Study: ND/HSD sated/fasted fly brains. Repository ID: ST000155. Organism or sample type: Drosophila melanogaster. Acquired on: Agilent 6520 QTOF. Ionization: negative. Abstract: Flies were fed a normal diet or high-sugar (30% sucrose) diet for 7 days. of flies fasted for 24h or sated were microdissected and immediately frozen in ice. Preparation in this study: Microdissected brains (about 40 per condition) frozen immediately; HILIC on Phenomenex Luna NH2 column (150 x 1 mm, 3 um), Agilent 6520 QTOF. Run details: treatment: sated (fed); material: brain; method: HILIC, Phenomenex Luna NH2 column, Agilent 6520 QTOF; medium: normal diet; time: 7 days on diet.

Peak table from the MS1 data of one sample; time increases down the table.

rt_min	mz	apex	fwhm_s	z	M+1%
3.07	609.382	8.2e2	8	-	-
3.08	709.526	1.5e3	10	-	-
3.08	192.904	1.3e3	19	-	-
3.10	151.041	1.4e3	18	-	-
3.12	673.511	1.1e3	9	-	-
3.12	691.969	9.9e2	11	-	-
3.12	193.055	9.8e2	13	-	-
3.12	227.202	9.6e2	21	-	-
3.12	212.074	8.7e2	36	-	-
3.13	278.248	1.6e3	19	-	-
3.13	681.495	1.4e3	14	1	52
3.13	645.488	1.0e3	8	-	-
3.18	270.880	1.0e3	32	-	-
3.18	199.169	9.1e2	37	-	-
3.20	703.540	1.4e3	20	1	50
3.22	174.956	1.1e3	23	-	-
3.22	292.888	1.1e3	25	-	-
3.22	258.918	9.6e2	21	-	-
3.22	653.466	9.0e2	12	-	-
3.23	677.524	9.9e2	11	-	-
3.23	134.972	8.7e2	19	-	-
3.23	254.961	8.2e2	12	-	-
3.25	629.466	2.8e3	12	1	37
3.25	713.498	1.6e3	39	-	-
3.25	603.451	1.4e3	12	1	40
3.25	233.047	9.0e2	21	-	-
3.27	596.330	9.6e2	10	-	-
3.28	279.039	1.8e3	23	-	-
3.28	812.574	1.4e3	14	1	50
3.28	194.939	1.4e3	54	-	-
3.28	176.983	9.7e2	71	-	-
3.30	715.537	2.7e3	5	-	-
3.30	176.047	1.4e3	29	-	-
3.30	814.590	1.2e3	14	1	64
3.30	675.509	8.1e2	11	1	41
3.30	336.897	8.0e2	15	-	-
3.32	494.362	1.5e3	13	1	36
3.32	270.878	9.0e2	15	-	-
3.33	506.325	1.0e3	11	-	-
3.33	508.340	8.6e2	8	-	-
3.33	649.491	8.4e2	11	1	41
3.35	134.047	1.3e3	30	-	-
3.35	336.895	9.6e2	6	-	-
3.35	690.550	9.2e2	21	-	-
3.35	249.023	9.1e2	7	-	-
3.37	141.016	1.6e3	61	-	-
3.40	760.549	2.4e3	11	1	40
3.40	176.045	1.9e3	45	-	-
3.42	794.499	2.1e3	9	1	43
3.42	502.289	1.8e3	14	-	-
3.42	132.935	9.8e2	8	-	-
3.42	156.945	8.6e2	28	-	-
3.43	804.401	3.0e3	10	1	56
3.45	746.503	2.6e3	8	-	-
3.45	767.522	1.8e3	12	-	-
3.45	578.255	1.2e3	14	1	39
3.45	594.222	8.7e2	16	-	-
3.47	516.248	1.7e3	15	-	-
3.47	560.299	9.2e2	10	-	-
3.47	748.513	8.7e2	7	-	-
3.48	232.923	1.3e3	49	-	-
3.50	957.594	1.9e3	10	1	47
3.50	536.252	1.8e3	9	1	37
3.50	552.227	1.4e3	17	-	-
3.50	560.292	1.0e3	14	-	-
3.50	769.533	9.2e2	7	-	-
3.52	955.578	2.6e3	9	1	54
3.52	501.279	1.4e3	11	-	-
3.52	243.062	1.1e3	31	-	-
3.52	193.054	9.4e2	52	-	-
3.53	534.236	1.9e3	15	1	36
3.53	558.278	1.5e3	14	-	-
3.53	392.110	1.1e3	25	-	-
3.53	756.561	8.7e2	14	-	-
3.55	255.233	3.3e3	66	1	19
3.55	953.561	2.5e3	11	1	54
3.55	576.246	1.4e3	12	-	-
3.55	349.240	1.3e3	8	-	-
3.55	592.210	1.0e3	6	-	-
3.55	392.113	9.9e2	7	-	-
3.57	473.276	2.1e3	10	-	-
3.57	732.588	2.1e3	10	1	43
3.57	464.278	1.8e3	15	-	-
3.57	356.135	1.7e3	59	-	-
3.57	929.561	1.6e3	11	1	59
3.57	514.233	1.6e3	16	-	-
3.58	196.037	2.5e3	17	-	-
3.58	747.558	2.5e3	6	1	49
3.58	927.547	2.2e3	10	-	-
3.58	335.225	1.8e3	10	-	-
3.58	277.217	1.7e3	14	-	-
3.58	285.100	1.7e3	43	-	-
3.58	496.244	1.3e3	15	1	34
3.58	951.546	1.1e3	12	1	59
3.58	820.396	9.7e2	9	1	57
3.58	247.043	9.1e2	13	-	-
3.60	704.556	2.8e3	11	1	46
3.60	439.274	1.7e3	9	1	28
3.60	483.299	1.2e3	13	-	-
3.62	479.478	1.4e3	8	-	-
3.62	121.029	9.8e2	35	-	-
3.62	703.548	9.2e2	9	-	-
3.63	395.250	2.8e3	11	1	22
3.63	452.454	2.0e3	12	-	-
3.63	550.216	1.3e3	17	-	-
3.63	901.532	8.3e2	6	1	55
3.65	472.243	2.8e3	15	-	-
3.65	842.430	1.1e3	12	-	-
3.65	508.221	9.9e2	15	-	-
3.67	424.243	1.8e3	14	-	-
3.67	842.424	1.1e3	9	1	55
3.67	971.572	1.1e3	6	1	66
3.67	569.264	1.1e3	9	-	-
3.68	729.351	2.3e3	10	1	53
3.68	493.465	8.6e2	4	-	-
3.70	659.245	2.8e3	11	1	42
3.70	665.338	8.7e2	8	-	-
3.72	425.256	2.4e3	11	1	32
3.72	776.546	1.0e3	14	-	-
3.73	437.435	2.0e3	11	1	32
3.73	469.278	1.4e3	13	-	-
3.73	368.975	1.3e3	13	-	-
3.77	469.283	1.1e3	9	-	-
3.80	367.223	2.9e3	13	1	26
3.80	323.191	2.7e3	8	1	19
3.80	793.500	8.8e2	14	-	-
3.82	715.516	3.0e3	65	-	-
3.82	467.145	1.1e3	9	-	-
3.82	242.078	9.6e2	29	-	-
3.82	455.270	8.9e2	13	-	-
3.83	465.430	2.0e3	13	1	44
3.83	411.385	1.5e3	10	1	29
3.83	411.243	1.3e3	12	-	-
3.85	741.522	3.5e3	45	-	-
3.85	397.225	2.2e3	7	1	30
3.85	465.434	2.2e3	11	1	40
3.85	421.403	1.5e3	16	1	35
3.87	421.408	1.4e3	10	1	37
3.87	441.252	1.2e3	10	1	30
3.90	349.204	9.3e2	14	-	-
3.92	417.210	1.2e3	12	-	-
3.93	258.921	8.4e2	39	-	-
3.93	419.388	8.1e2	15	-	-
3.95	383.354	2.4e3	11	1	33
3.95	453.396	9.9e2	12	-	-
3.97	653.299	3.1e3	15	1	48
3.97	437.403	2.3e3	12	-	-
3.97	689.535	1.1e3	5	-	-
3.98	439.116	2.8e3	9	-	-
3.98	294.136	1.1e3	4	-	-
3.98	391.209	1.0e3	11	-	-
4.02	409.168	1.2e3	8	-	-
4.02	383.139	9.6e2	9	-	-
4.02	463.347	9.4e2	12	-	-
4.02	403.334	8.7e2	16	-	-
4.02	718.529	8.4e2	36	-	-
4.03	744.548	3.0e3	45	-	-
4.03	425.365	1.1e3	15	-	-
4.03	409.163	1.0e3	14	-	-
4.03	270.878	9.2e2	23	-	-
4.05	736.493	8.1e2	33	-	-
4.07	285.099	1.7e3	51	-	-
4.07	667.300	8.5e2	12	-	-
4.08	409.372	2.3e3	12	-	-
4.08	365.341	2.0e3	14	1	40
4.08	251.134	2.0e3	7	-	-
4.08	577.126	1.3e3	11	-	-
4.10	411.355	9.1e2	6	-	-
4.12	121.030	8.3e2	14	-	-
4.13	563.109	1.3e3	13	-	-
4.13	305.211	1.0e3	13	-	-
4.15	772.516	1.2e3	6	-	-
4.17	717.525	2.0e3	34	-	-
4.17	395.149	1.0e3	11	1	41
4.18	291.198	9.7e2	17	-	-
4.20	337.185	2.2e3	17	-	-
4.20	435.315	1.1e3	14	1	41
4.22	325.308	3.5e3	12	-	-
4.22	397.332	1.8e3	11	1	42
4.23	713.492	9.3e2	14	-	-
4.23	401.126	9.0e2	19	-	-
4.23	300.151	8.9e2	15	-	-
4.27	688.537	1.1e3	28	-	-
4.27	176.983	1.0e3	23	-	-
4.27	326.314	8.8e2	7	-	-
4.28	337.309	1.3e3	12	-	-
4.30	216.038	8.3e2	5	-	-
4.30	324.170	8.0e2	19	-	-
4.32	449.134	1.1e3	11	-	-
4.32	474.264	8.9e2	17	-	-
4.32	549.094	8.8e2	19	-	-
4.32	639.271	8.5e2	11	-	-
4.32	383.321	8.1e2	12	-	-
4.33	381.343	1.5e3	11	-	-
4.35	323.169	2.8e3	14	-	-
4.35	232.923	2.2e3	54	-	-
4.35	277.183	1.2e3	12	-	-
4.37	689.548	9.7e2	23	-	-
4.37	216.035	8.9e2	24	-	-
4.38	745.540	1.2e3	28	-	-
4.38	369.302	9.3e2	11	-	-
4.38	713.498	8.4e2	10	-	-
4.40	369.298	1.0e3	15	-	-
4.40	266.154	9.0e2	8	-	-
4.42	536.297	1.7e3	13	1	36
4.42	688.545	1.4e3	14	-	-
4.42	210.918	1.4e3	21	-	-
4.42	208.934	1.3e3	44	-	-
4.45	89.025	1.1e3	29	-	-
4.45	286.912	1.0e3	25	-	-
4.47	217.030	3.4e3	47	-	-
4.47	309.154	2.4e3	19	-	-
4.47	298.280	1.5e3	13	-	-
4.47	247.046	1.3e3	49	-	-
4.47	194.938	1.3e3	43	-	-
4.47	336.895	9.2e2	29	-	-
4.48	283.138	1.7e3	13	-	-
4.48	113.023	9.7e2	25	-	-
4.50	534.284	2.1e3	13	-	-
4.50	193.053	1.1e3	15	-	-
4.53	474.259	9.4e2	13	-	-
4.55	209.083	2.7e3	13	-	-
4.55	323.256	1.8e3	15	1	30
4.55	383.224	1.3e3	16	1	27
4.55	336.898	1.1e3	33	-	-
4.55	307.264	8.7e2	13	-	-
4.57	367.245	2.3e3	15	-	-
4.57	589.518	1.7e3	10	-	-
4.57	295.266	1.5e3	9	1	28
4.57	366.271	1.2e3	12	-	-
4.57	417.207	1.2e3	13	-	-
4.57	361.005	8.7e2	40	-	-
4.58	457.229	2.0e3	13	1	36
4.58	295.263	1.5e3	17	1	29
4.60	509.349	1.4e3	13	-	-
4.60	464.329	1.3e3	12	-	-
4.62	508.270	1.2e3	15	-	-
4.62	416.324	1.0e3	9	-	-
4.62	382.247	9.6e2	15	-	-
4.63	495.333	1.2e3	15	-	-
4.63	983.995	1.1e3	94	-	-
4.65	476.282	1.1e3	15	-	-
4.65	120.038	8.4e2	50	-	-
4.67	295.138	1.7e3	18	-	-
4.67	461.312	1.1e3	14	1	37
4.68	321.215	2.2e3	14	1	25
4.68	399.220	9.3e2	13	-	-
4.70	285.098	2.0e3	57	-	-
4.72	363.249	1.5e3	10	-	-
4.73	378.239	2.2e3	15	-	-
4.77	299.154	1.0e3	13	-	-
4.78	848.557	8.3e2	10	-	-
4.80	339.205	2.0e3	32	1	29
4.80	361.235	1.3e3	12	-	-
4.80	435.296	8.9e2	12	-	-
4.80	958.972	8.7e2	24	-	-
4.80	511.053	8.3e2	13	-	-
4.82	849.553	1.0e3	11	1	50
4.82	171.135	8.2e2	8	-	-
4.83	375.220	3.3e3	16	1	33
4.83	881.514	3.2e3	19	1	66
4.83	285.100	1.5e3	13	-	-
4.83	897.489	1.4e3	20	1	46
4.85	431.138	1.9e3	17	1	28
4.87	984.000	1.1e3	19	-	-
4.87	481.318	9.3e2	13	-	-
4.87	939.503	9.3e2	10	-	-
4.88	879.499	2.7e3	22	1	51
4.88	337.236	2.5e3	11	1	28
4.88	373.204	2.0e3	12	-	-
4.90	845.521	2.3e3	14	1	53
4.92	848.540	1.0e3	12	-	-
4.92	917.486	8.7e2	21	-	-
4.93	224.057	1.3e3	11	-	-
4.93	895.473	1.2e3	20	1	49
4.93	335.218	9.3e2	19	-	-
4.97	847.539	2.0e3	14	-	-
4.98	877.481	1.2e3	15	-	-
4.98	254.365	8.9e2	13	-	-
5.00	821.520	1.4e3	16	1	42
5.02	843.504	1.1e3	16	-	-
5.02	819.515	8.8e2	13	1	55
5.03	819.501	9.9e2	9	-	-
5.03	893.459	9.2e2	16	1	52
5.03	312.176	8.8e2	11	-	-
5.08	251.201	9.6e2	18	-	-
5.08	135.971	9.4e2	21	-	-
5.10	235.180	1.2e3	46	-	-
5.10	377.230	1.1e3	12	-	-
5.12	239.127	2.2e3	12	-	-
5.12	239.202	1.4e3	18	-	-
5.12	803.468	1.1e3	15	1	58
5.13	781.486	1.1e3	14	1	38
5.13	717.524	9.4e2	92	1	50
5.15	258.923	1.2e3	15	-	-
5.17	345.172	2.5e3	14	-	-
5.17	360.264	1.4e3	13	1	39
5.17	327.167	1.3e3	15	-	-
5.17	289.219	1.2e3	11	-	-
5.17	983.994	1.2e3	19	-	-
5.17	493.363	1.1e3	12	1	41
5.17	780.475	1.1e3	13	-	-
5.17	217.031	1.0e3	14	-	-
5.17	1148.205	8.2e2	13	-	-
5.18	477.392	3.0e3	9	1	34
5.18	209.191	9.8e2	11	-	-
5.18	478.393	8.7e2	12	-	-
5.18	339.205	8.7e2	8	-	-
5.20	267.199	2.6e3	13	-	-
5.20	453.288	2.1e3	13	1	28
5.20	569.318	1.7e3	13	1	34
5.20	361.147	1.5e3	11	-	-
5.20	715.514	9.0e2	27	-	-
5.22	779.471	2.6e3	15	-	-
5.22	741.526	1.4e3	121	-	-
5.22	744.551	1.3e3	122	-	-
5.22	210.925	1.2e3	9	-	-
5.22	485.280	1.1e3	15	-	-
5.23	439.273	1.4e3	15	-	-
5.23	310.209	1.3e3	17	-	-
5.25	311.177	3.0e3	14	-	-
5.25	509.289	2.3e3	11	1	31
5.27	687.544	1.4e3	46	-	-
5.28	120.038	8.2e2	38	-	-
5.30	249.030	1.2e3	12	-	-
5.30	621.100	8.9e2	13	-	-
5.30	253.145	8.6e2	11	-	-
5.30	288.908	8.1e2	12	-	-
5.30	730.565	8.0e2	6	-	-
5.33	115.075	1.0e3	14	-	-
5.35	233.922	8.1e2	15	-	-
5.40	958.969	1.1e3	21	-	-
5.40	691.977	1.1e3	6	-	-
5.40	261.060	9.3e2	22	-	-
5.40	449.147	8.4e2	14	-	-
5.42	363.092	1.9e3	26	1	23
5.42	483.273	1.6e3	10	-	-
5.42	299.257	1.0e3	8	-	-
5.42	193.056	9.9e2	30	-	-
5.47	505.257	8.8e2	14	-	-
5.47	380.085	8.5e2	29	-	-
5.48	715.512	9.9e2	52	-	-
5.50	983.987	1.0e3	13	-	-
5.52	483.268	1.0e3	8	-	-
5.53	481.256	2.8e3	14	-	-
5.57	295.158	1.1e3	10	-	-
5.58	286.911	1.7e3	32	-	-
5.58	235.183	8.2e2	9	-	-
5.60	295.228	1.2e3	16	-	-
5.60	269.243	1.0e3	7	-	-
5.60	115.075	9.3e2	15	-	-
5.62	208.934	2.5e3	58	-	-
5.62	116.071	1.7e3	39	-	-
5.62	292.890	1.2e3	24	-	-
5.63	1030.014	1.1e3	10	-	-
5.63	234.920	8.3e2	9	-	-
5.65	197.156	1.1e3	16	-	-
5.70	258.923	1.3e3	10	-	-
5.70	112.985	1.1e3	15	-	-
5.70	156.948	9.8e2	50	-	-
5.77	288.909	1.1e3	33	-	-
5.77	380.088	8.4e2	15	-	-
5.77	233.922	8.2e2	21	-	-
5.78	233.046	9.1e2	13	-	-
5.80	258.920	1.3e3	62	-	-
5.80	249.035	1.1e3	10	-	-
5.80	292.889	9.5e2	41	-	-
5.82	286.912	1.6e3	51	-	-
5.82	212.074	8.2e2	15	-	-
5.83	249.031	1.5e3	23	-	-
5.83	336.896	1.4e3	30	-	-
5.85	132.936	1.2e3	121	-	-
5.88	311.171	1.0e3	17	-	-
5.88	115.072	8.9e2	16	-	-
5.93	293.175	1.0e3	16	-	-
5.95	119.975	1.3e3	11	-	-
5.97	173.957	1.7e3	107	-	-
5.98	984.002	1.2e3	34	-	-
6.00	247.043	2.0e3	31	-	-
6.00	343.114	9.0e2	10	-	-
6.02	179.056	3.4e3	90	-	-
6.02	285.099	1.8e3	52	-	-
6.02	141.018	1.4e3	8	-	-
6.02	176.982	1.2e3	59	-	-
6.02	138.019	1.1e3	19	-	-
6.03	1041.041	2.7e3	125	-	-
6.03	98.952	1.0e3	30	-	-
6.03	213.963	9.7e2	19	-	-
6.03	156.947	9.6e2	33	-	-
6.05	120.039	9.2e2	28	-	-
6.05	254.905	9.0e2	30	-	-
6.07	174.955	1.5e3	129	-	-
6.07	193.053	1.2e3	50	-	-
6.07	258.922	9.4e2	7	-	-
6.07	855.505	8.3e2	22	-	-
6.08	210.923	1.5e3	8	-	-
6.08	270.880	1.1e3	115	-	-
6.10	342.112	2.6e3	144	-	-
6.10	208.070	1.4e3	58	-	-
6.12	282.084	1.3e3	47	-	-
